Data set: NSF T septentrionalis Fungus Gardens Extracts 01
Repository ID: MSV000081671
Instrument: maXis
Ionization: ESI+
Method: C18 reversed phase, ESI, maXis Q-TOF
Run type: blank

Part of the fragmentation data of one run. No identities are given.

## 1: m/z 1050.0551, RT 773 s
mass/charge;int
489.512;19
533.516;17
922.000;100
923.017;37
1005.969;39
1011.926;33
1013.877;20
1023.972;21
1029.917;27
1047.931;44

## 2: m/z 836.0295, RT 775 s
mass/charge;int
309.199;9
493.995;8
563.974;6
583.981;7
610.898;7
622.871;7
641.748;8
808.003;100
808.994;31
836.031;94

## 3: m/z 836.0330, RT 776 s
mass/charge;int
374.086;6
460.210;6
470.797;9
601.785;6
622.989;6
767.959;11
808.003;100
808.216;8
808.990;10
836.031;54

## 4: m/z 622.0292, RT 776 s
mass/charge;int
184.031;7
221.079;7
226.971;12
311.960;8
331.969;7
357.043;10
458.814;7
513.753;7
539.999;28
622.029;100

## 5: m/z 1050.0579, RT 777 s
mass/charge;int
682.728;14
818.851;16
881.990;17
922.001;100
1005.983;22
1006.962;13
1029.918;21
1031.929;20
1046.952;13
1047.923;34

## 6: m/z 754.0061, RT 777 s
mass/charge;int
420.230;8
484.974;7
515.903;8
534.804;10
548.818;7
591.130;7
711.962;100
712.960;11
713.949;21
714.963;8

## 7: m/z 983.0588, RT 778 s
mass/charge;int
257.894;8
364.276;6
371.907;11
642.890;11
646.789;6
650.712;7
751.850;9
922.009;100
923.017;30
943.994;17

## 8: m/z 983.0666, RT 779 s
mass/charge;int
512.393;7
518.509;5
670.809;6
770.807;5
818.872;4
903.005;10
922.001;100
923.018;28
924.009;14
944.010;8

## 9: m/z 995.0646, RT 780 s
mass/charge;int
380.853;9
430.011;8
433.053;6
701.586;6
922.005;100
922.138;7
923.008;49
923.073;11
926.936;7
944.002;9

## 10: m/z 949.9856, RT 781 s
mass/charge;int
489.480;17
501.812;17
654.949;17
723.919;18
901.980;17
922.009;100
941.475;46
941.524;18
946.004;47
947.010;35

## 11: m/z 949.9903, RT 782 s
mass/charge;int
407.105;18
425.895;11
480.474;12
587.389;14
663.990;12
665.903;13
673.809;12
922.015;100
945.990;33
946.995;18

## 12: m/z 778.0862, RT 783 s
mass/charge;int
258.059;9
481.680;9
507.223;10
580.902;9
628.854;11
638.070;9
658.647;12
693.991;100
694.109;19
695.013;13

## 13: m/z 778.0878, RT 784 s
mass/charge;int
299.060;9
449.955;9
478.992;11
517.833;11
561.963;12
589.799;25
693.994;100
695.001;10
695.996;14
733.929;8

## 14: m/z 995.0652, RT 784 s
mass/charge;int
431.959;9
510.661;11
540.507;9
571.056;9
578.754;9
730.249;7
807.997;7
909.931;7
922.005;100
923.018;44

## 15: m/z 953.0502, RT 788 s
mass/charge;int
395.477;12
424.498;20
433.513;15
659.907;9
749.226;12
773.056;12
902.030;13
922.004;100
922.107;11
923.020;28

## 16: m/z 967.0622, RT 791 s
mass/charge;int
404.956;13
480.820;8
679.947;9
697.819;12
736.881;12
775.689;13
789.974;9
804.014;11
922.017;100
923.009;20

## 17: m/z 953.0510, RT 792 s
mass/charge;int
336.937;8
428.055;6
540.888;7
567.439;7
599.831;10
728.566;6
814.779;6
922.015;100
922.150;10
923.005;16

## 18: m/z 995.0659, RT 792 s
mass/charge;int
225.037;10
392.058;11
482.002;9
494.764;10
679.295;13
759.773;9
781.229;9
848.018;8
922.018;100
923.015;30

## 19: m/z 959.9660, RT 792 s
mass/charge;int
325.948;8
442.478;21
607.083;10
618.500;9
679.955;8
819.132;9
831.816;9
949.863;10
957.911;9
957.985;100

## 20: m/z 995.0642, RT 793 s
mass/charge;int
453.078;7
480.487;9
502.513;8
538.041;13
650.876;8
668.786;9
922.009;100
922.992;19
923.022;16
924.018;13

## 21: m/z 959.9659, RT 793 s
mass/charge;int
357.027;11
453.000;7
480.494;8
514.979;11
688.230;11
692.158;7
698.734;8
754.914;8
902.005;17
957.990;100

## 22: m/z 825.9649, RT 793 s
mass/charge;int
253.946;3
330.876;5
494.752;3
532.959;3
581.978;3
624.799;3
685.004;3
822.012;11
823.015;4
825.963;100

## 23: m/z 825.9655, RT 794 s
mass/charge;int
263.165;3
469.922;4
482.963;4
574.876;3
581.929;7
584.894;3
693.938;7
822.021;13
824.041;5
825.967;100

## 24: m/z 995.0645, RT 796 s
mass/charge;int
195.102;7
413.266;8
434.467;6
545.013;6
648.849;6
726.981;7
922.004;100
923.021;26
924.035;10
951.463;7

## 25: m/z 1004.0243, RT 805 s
mass/charge;int
435.341;13
522.480;13
660.869;14
671.792;10
703.088;11
732.536;11
881.258;11
921.997;33
943.995;100
944.984;22

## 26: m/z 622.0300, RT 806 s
mass/charge;int
227.991;10
229.115;8
296.945;11
317.787;10
393.967;13
418.980;12
446.521;10
477.997;9
540.010;15
622.032;100

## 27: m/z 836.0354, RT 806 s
mass/charge;int
348.985;12
482.991;11
568.846;15
583.977;13
586.044;12
655.967;11
700.862;14
808.006;100
809.017;24
836.037;55

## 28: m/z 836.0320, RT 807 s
mass/charge;int
477.859;9
574.966;9
599.283;10
601.550;8
628.073;9
675.977;7
807.993;73
808.087;11
809.004;18
836.030;100

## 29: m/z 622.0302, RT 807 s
mass/charge;int
295.186;9
315.863;7
393.978;10
448.843;8
454.970;9
459.855;8
475.991;14
540.006;20
558.026;8
622.026;100

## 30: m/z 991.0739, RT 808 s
mass/charge;int
358.957;12
464.028;13
533.505;13
556.654;11
569.112;10
595.903;10
768.493;11
922.008;100
923.017;16
923.063;11

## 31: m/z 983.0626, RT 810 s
mass/charge;int
412.962;9
422.447;7
426.845;11
640.569;8
900.876;8
922.011;100
923.020;24
924.019;12
943.981;20
944.993;8

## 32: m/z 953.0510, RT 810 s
mass/charge;int
424.484;32
480.987;17
499.001;17
707.732;16
722.115;17
740.502;24
828.867;20
902.022;17
922.003;100
923.005;25

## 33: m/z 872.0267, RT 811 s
mass/charge;int
387.994;16
485.792;14
602.981;12
604.841;13
620.805;20
632.767;11
680.194;14
698.230;15
700.643;12
829.982;100

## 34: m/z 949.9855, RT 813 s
mass/charge;int
424.475;19
437.844;20
595.826;20
719.815;20
901.998;21
922.014;100
922.074;18
923.008;27
942.545;16
945.979;18

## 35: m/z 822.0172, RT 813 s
mass/charge;int
301.939;14
308.936;10
465.987;9
546.803;10
562.043;13
570.802;10
650.515;10
693.926;11
693.985;23
822.012;100

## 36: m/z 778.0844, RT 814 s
mass/charge;int
263.982;11
428.763;15
513.846;9
568.695;9
606.859;15
607.892;9
610.946;13
616.088;10
693.939;13
693.993;100

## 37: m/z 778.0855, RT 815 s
mass/charge;int
286.918;13
341.868;12
390.938;17
410.901;14
429.413;14
450.779;17
514.871;20
524.939;15
693.989;100
694.993;37

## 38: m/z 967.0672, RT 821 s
mass/charge;int
412.912;16
489.993;17
543.929;17
619.434;14
725.834;14
775.693;19
922.017;100
923.019;46
924.043;15
938.577;14

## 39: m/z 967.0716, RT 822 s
mass/charge;int
386.922;15
519.487;17
656.780;9
729.570;8
756.758;8
815.852;17
905.972;10
922.011;100
923.005;15
925.922;11

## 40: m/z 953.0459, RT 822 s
mass/charge;int
457.290;10
459.059;14
489.493;9
603.110;8
645.072;11
790.013;10
902.036;13
903.055;9
922.008;100
923.037;18

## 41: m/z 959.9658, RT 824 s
mass/charge;int
430.860;11
459.126;11
506.735;13
638.875;11
698.688;9
731.955;8
803.019;8
814.888;8
825.967;9
957.988;100

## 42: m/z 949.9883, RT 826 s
mass/charge;int
552.730;16
653.333;23
794.860;14
800.600;16
872.806;14
922.011;100
923.007;25
944.979;17
945.989;33
946.990;18

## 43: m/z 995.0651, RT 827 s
mass/charge;int
452.491;11
472.856;12
498.506;15
563.205;11
684.837;13
712.782;11
776.999;10
830.802;16
922.013;100
923.023;57

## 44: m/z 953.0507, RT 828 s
mass/charge;int
411.964;11
498.486;12
630.875;11
656.799;11
736.999;10
756.899;12
902.003;11
902.033;13
922.006;100
923.018;13

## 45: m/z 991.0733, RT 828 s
mass/charge;int
424.943;21
431.051;13
455.861;23
545.820;18
674.852;11
763.752;12
785.967;24
798.776;14
922.011;100
922.995;50

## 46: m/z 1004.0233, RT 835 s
mass/charge;int
323.975;9
528.492;12
548.883;8
639.931;7
658.132;9
717.607;8
829.977;9
885.981;10
922.005;17
944.002;100

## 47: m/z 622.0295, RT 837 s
mass/charge;int
263.009;5
273.042;6
331.956;5
336.952;4
345.970;5
404.860;5
458.473;5
477.987;11
602.022;4
622.024;100

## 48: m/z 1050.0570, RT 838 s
mass/charge;int
532.017;13
666.949;12
922.015;100
943.985;18
1005.958;31
1006.955;27
1011.935;22
1013.913;12
1029.898;12
1047.966;12

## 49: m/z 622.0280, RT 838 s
mass/charge;int
204.934;10
248.926;8
299.041;8
350.852;8
417.865;10
437.014;9
442.948;9
540.010;17
579.058;9
622.030;100

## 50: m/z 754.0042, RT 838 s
mass/charge;int
386.970;9
409.039;7
461.429;8
471.902;7
511.526;9
579.942;11
711.955;100
712.964;15
713.960;27
714.962;16

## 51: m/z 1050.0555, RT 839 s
mass/charge;int
567.270;14
729.841;21
922.012;100
923.018;22
959.971;14
985.932;13
1005.955;28
1013.884;14
1023.983;13
1029.913;13

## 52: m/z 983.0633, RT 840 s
mass/charge;int
454.118;7
508.856;8
530.910;7
602.028;8
864.034;7
880.841;8
922.010;100
922.995;38
944.003;14
978.245;7
